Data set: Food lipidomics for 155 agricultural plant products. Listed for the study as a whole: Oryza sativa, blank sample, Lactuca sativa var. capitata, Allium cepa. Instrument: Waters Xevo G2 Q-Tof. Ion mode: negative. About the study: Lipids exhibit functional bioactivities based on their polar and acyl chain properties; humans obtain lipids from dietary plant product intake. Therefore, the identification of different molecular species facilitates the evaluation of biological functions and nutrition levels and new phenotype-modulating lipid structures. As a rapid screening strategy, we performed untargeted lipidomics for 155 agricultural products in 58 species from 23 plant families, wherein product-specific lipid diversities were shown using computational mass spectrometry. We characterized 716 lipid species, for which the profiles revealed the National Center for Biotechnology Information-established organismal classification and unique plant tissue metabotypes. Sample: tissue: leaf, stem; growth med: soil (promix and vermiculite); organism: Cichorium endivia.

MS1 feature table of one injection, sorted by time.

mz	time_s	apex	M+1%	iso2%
842.588	377	2.7e2	-	-
1017.746	377	1.9e2	-	-
875.654	378	7.0e2	-	-
888.671	378	6.5e2	-	-
915.693	378	5.2e2	-	-
669.452	378	4.3e2	-	-
1058.770	379	5.1e2	-	-
594.470	379	4.7e2	-	-
142.882	379	2.9e2	-	-
673.485	379	2.0e2	-	-
841.643	380	4.6e2	-	-
615.536	380	2.2e2	-	-
563.496	380	2.0e2	-	-
109.040	381	6.8e2	-	-
672.472	381	3.2e2	-	-
1059.764	381	3.0e2	-	-
591.531	381	2.7e2	-	-
1442.939	381	1.9e2	-	-
693.454	382	6.6e2	-	-
199.806	382	3.5e2	-	-
669.463	382	3.0e2	-	-
793.442	382	2.1e2	-	-
130.042	382	1.8e2	-	-
830.666	382	1.7e2	-	-
515.451	382	1.5e2	-	-
980.715	382	2.4e2	-	-
727.658	383	4.2e2	-	-
697.474	383	3.1e2	-	-
716.643	383	2.9e2	46	-
100.932	383	7.4e2	-	-
505.459	383	5.2e2	40	-
808.641	383	3.9e2	-	-
830.592	383	2.0e2	-	-
757.673	383	6.9e2	-	-
1441.890	383	5.9e2	-	-
928.754	383	3.1e2	-	-
685.462	383	2.4e2	-	-
1083.790	383	5.4e2	-	-
1074.772	383	3.6e2	-	-
1069.756	383	2.2e2	-	-
940.533	383	2.2e2	-	-
791.626	383	2.0e2	-	-
828.568	383	1.5e2	-	-
219.848	384	1.5e2	-	-
914.681	384	6.7e2	35	-
938.546	384	5.8e2	-	-
226.901	384	2.7e2	-	-
768.672	385	6.6e2	72	-
758.646	385	5.0e2	-	-
150.068	385	1.9e2	-	-
692.652	385	5.9e2	-	-
790.625	385	5.9e2	67	-
852.644	385	4.9e2	-	-
722.663	385	3.2e2	-	-
1070.770	385	1.8e2	-	-
137.009	385	1.7e2	-	-
889.669	385	1.6e2	-	-
1103.727	386	7.4e2	-	-
853.648	386	4.6e2	-	-
951.513	386	4.0e2	-	-
1125.710	386	2.2e2	-	-
693.671	386	2.1e2	-	-
729.638	386	6.2e2	-	-
1008.784	386	5.0e2	-	-
694.451	386	3.1e2	-	-
603.580	386	2.4e2	-	-
802.561	386	1.6e2	-	-
1091.739	386	1.5e2	-	-
722.653	387	4.0e2	-	-
1069.743	387	2.3e2	-	-
1129.737	387	4.3e2	-	-
107.026	387	3.8e2	-	-
786.667	387	2.1e2	-	-
873.676	387	1.9e2	-	-
1041.740	387	1.6e2	-	-
883.671	387	1.8e2	-	-
882.652	387	1.8e2	-	-
672.465	388	3.7e2	-	-
696.474	388	4.3e2	-	-
1103.746	388	4.3e2	-	-
195.812	388	4.0e2	-	-
1073.740	388	2.6e2	-	-
1094.779	388	2.3e2	-	-
1443.923	388	2.0e2	-	-
197.818	388	1.6e2	-	-
139.050	388	1.7e2	-	-
1131.727	388	1.7e2	-	-
757.656	388	2.9e2	-	-
763.595	388	2.4e2	-	-
133.041	388	2.2e2	-	-
123.058	388	2.1e2	-	-
136.052	388	1.5e2	-	-
852.644	389	2.0e2	-	-
1100.783	389	1.7e2	-	-
870.621	389	6.9e2	-	-
1129.754	389	5.3e2	-	-
519.481	389	2.7e2	-	-
673.472	389	2.3e2	-	-
106.039	389	2.8e2	-	-
137.039	389	1.8e2	-	-
534.500	389	5.7e2	-	-
158.975	389	5.2e2	-	-
514.501	389	3.8e2	-	-
694.457	389	3.5e2	-	-
762.597	389	2.4e2	-	-
885.679	390	4.9e2	-	-
669.459	390	3.9e2	-	-
914.685	390	3.1e2	-	-
518.469	390	2.7e2	-	-
549.520	390	2.5e2	-	-
928.723	390	1.6e2	-	-
900.696	390	5.4e2	-	-
937.532	390	3.5e2	-	-
873.666	390	2.4e2	-	-
672.476	390	5.0e2	-	-
615.536	390	3.9e2	-	-
144.881	390	3.6e2	-	-
917.685	390	2.4e2	-	-
197.807	390	5.3e2	-	-
886.680	390	3.1e2	-	-
846.702	391	6.2e2	-	-
845.711	391	5.2e2	-	-
764.613	391	4.6e2	68	-
882.675	391	3.6e2	-	-
219.851	391	3.2e2	-	-
869.566	391	2.2e2	-	-
543.509	391	1.6e2	-	-
886.694	391	3.4e2	-	-
909.702	391	2.0e2	-	-
112.042	391	1.7e2	-	-
1442.926	392	5.3e2	-	-
889.683	392	2.8e2	-	-
914.704	392	2.6e2	-	-
616.535	392	1.7e2	-	-
685.510	393	2.6e2	-	-
159.975	393	1.6e2	-	-
706.341	393	4.4e2	63	88
696.473	393	4.4e2	-	-
644.472	393	3.2e2	-	-
691.442	393	3.2e2	-	-
914.694	394	2.7e2	-	-
106.041	394	1.7e2	-	-
629.533	395	6.7e2	-	-
465.469	395	5.2e2	-	-
322.717	395	2.6e2	-	-
1006.780	395	3.5e2	-	-
142.883	395	2.8e2	-	-
697.482	395	2.4e2	-	-
615.529	396	2.8e2	-	-
691.429	396	2.7e2	-	-
123.053	396	2.2e2	-	-
870.632	397	7.3e2	-	-
937.552	397	4.1e2	-	-
1057.789	397	2.8e2	-	-
144.886	397	2.7e2	-	-
939.543	397	2.1e2	-	-
137.012	397	2.0e2	-	-
730.651	397	2.7e2	-	-
901.703	397	1.9e2	-	-
1445.948	398	4.5e2	-	-
699.499	398	3.1e2	-	-
765.630	398	2.9e2	-	-
543.541	398	2.4e2	-	-
879.680	398	1.7e2	-	-
888.705	398	6.9e2	-	-
694.459	398	3.4e2	-	-
1059.800	398	1.9e2	-	-
784.704	399	5.4e2	-	-
134.036	399	3.0e2	-	-
673.479	399	2.9e2	-	-
824.712	399	2.1e2	-	-
896.679	400	6.7e2	-	-
737.682	400	6.4e2	-	-
320.716	400	3.3e2	-	-
878.622	400	1.5e2	-	-
900.711	400	5.7e2	-	-
698.500	400	2.5e2	-	-
195.819	400	1.8e2	-	-
834.654	401	5.5e2	57	-
926.776	401	5.0e2	58	-
451.451	401	4.3e2	-	-
1085.804	401	2.3e2	-	-
869.589	401	1.9e2	-	-
851.694	401	1.9e2	-	-
670.454	401	1.8e2	-	-
989.767	401	3.1e2	-	-
801.689	401	2.9e2	-	-
822.705	401	1.9e2	-	-
1009.804	401	4.4e2	-	-
820.719	401	3.4e2	-	-
543.531	401	2.2e2	-	-
990.751	401	2.2e2	-	-
850.690	401	2.2e2	-	-
1087.792	401	2.0e2	-	-
738.682	401	1.9e2	-	-
101.935	401	1.7e2	-	-
197.806	402	2.7e2	-	-
896.668	402	4.7e2	-	-
821.721	402	3.3e2	-	-
1441.916	402	3.2e2	-	-
